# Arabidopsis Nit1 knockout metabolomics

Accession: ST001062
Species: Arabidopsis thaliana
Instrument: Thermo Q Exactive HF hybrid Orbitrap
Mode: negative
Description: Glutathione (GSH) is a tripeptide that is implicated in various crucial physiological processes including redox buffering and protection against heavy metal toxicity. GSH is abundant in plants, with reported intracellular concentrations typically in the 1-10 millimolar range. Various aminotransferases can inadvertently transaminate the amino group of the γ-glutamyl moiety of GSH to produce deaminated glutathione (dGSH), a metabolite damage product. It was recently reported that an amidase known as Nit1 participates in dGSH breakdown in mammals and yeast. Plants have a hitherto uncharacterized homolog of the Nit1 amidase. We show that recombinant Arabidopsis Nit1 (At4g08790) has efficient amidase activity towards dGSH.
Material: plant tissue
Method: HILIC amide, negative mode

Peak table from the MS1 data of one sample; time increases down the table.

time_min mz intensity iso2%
6.62 561.095 2.4e5 -
6.63 100.003 3.4e6 -
6.63 233.096 4.3e5 -
6.63 80.974 4.0e5 -
6.63 427.161 2.9e5 -
6.64 208.934 2.3e6 -
6.64 85.028 1.8e6 -
6.64 210.931 1.4e6 -
6.64 136.891 1.2e6 -
6.64 145.013 9.8e5 -
6.64 147.029 9.7e5 -
6.64 389.125 8.5e5 -
6.64 226.012 7.8e5 28
6.64 185.031 6.8e5 -
6.64 149.023 6.6e5 -
6.64 70.945 6.6e5 -
6.64 215.032 6.2e5 -
6.64 87.007 6.0e5 -
6.64 179.107 5.6e5 -
6.64 96.921 4.8e5 -
6.64 731.197 4.5e5 -
6.64 127.039 4.0e5 -
6.64 146.866 3.8e5 -
6.64 208.037 3.5e5 -
6.64 212.927 3.5e5 -
6.64 168.835 3.4e5 -
6.64 216.051 3.4e5 -
6.64 155.910 3.4e5 -
6.64 209.934 3.1e5 -
6.64 164.047 2.9e5 -
6.64 247.004 2.9e5 -
6.64 427.088 2.9e5 -
6.64 144.869 2.7e5 -
6.64 165.040 2.7e5 -
6.64 97.028 2.7e5 -
6.64 188.092 2.3e5 -
6.64 265.015 2.1e5 -
6.65 94.924 2.9e6 -
6.65 112.987 2.3e6 -
6.65 71.012 2.2e6 -
6.65 210.982 1.8e6 -
6.65 182.031 1.6e6 -
6.65 175.024 1.5e6 -
6.65 89.023 1.5e6 -
6.65 201.802 1.4e6 -
6.65 153.868 1.2e6 -
6.65 110.898 9.7e5 -
6.65 214.996 9.2e5 -
6.65 115.002 8.8e5 -
6.65 158.846 8.8e5 -
6.65 535.146 8.5e5 -
6.65 155.865 8.2e5 -
6.65 101.023 7.3e5 -
6.65 176.074 7.1e5 -
6.65 775.188 6.7e5 -
6.65 132.867 6.5e5 -
6.65 84.768 6.2e5 -
6.65 513.089 6.1e5 -
6.65 83.013 6.1e5 -
6.65 135.894 5.7e5 -
6.65 170.832 5.3e5 -
6.65 144.029 4.2e5 -
6.65 183.029 4.2e5 -
6.65 109.028 3.9e5 -
6.65 84.769 3.7e5 -
6.65 216.993 3.4e5 -
6.65 360.178 3.3e5 -
6.65 166.832 3.2e5 -
6.65 231.064 3.1e5 -
6.65 321.062 2.9e5 -
6.65 207.029 2.8e5 -
6.65 441.117 2.7e5 -
6.65 475.125 2.6e5 -
6.65 158.045 2.6e5 -
6.65 152.883 2.6e5 -
6.65 341.088 2.4e5 -
6.65 144.922 2.4e5 -
6.65 136.862 2.4e5 -
6.65 353.172 2.2e5 -
6.66 255.822 2.8e6 -
6.66 257.819 2.7e6 -
6.66 117.018 1.3e6 -
6.66 259.816 9.2e5 -
6.66 221.030 8.8e5 -
6.66 149.045 4.3e5 -
6.66 197.066 2.8e5 -
6.66 151.060 5.1e5 -
6.66 119.946 2.7e5 -
6.67 321.038 1.9e6 29
6.67 205.839 8.6e5 -
6.67 208.064 8.4e5 -
6.67 231.931 4.6e5 -
6.67 179.840 3.6e5 -
6.67 531.099 3.6e5 -
6.67 181.837 3.3e5 -
6.67 507.099 3.0e5 -
6.67 198.808 2.4e5 -
6.67 174.839 2.3e5 -
6.67 209.833 2.2e5 -
6.68 477.089 3.6e6 5
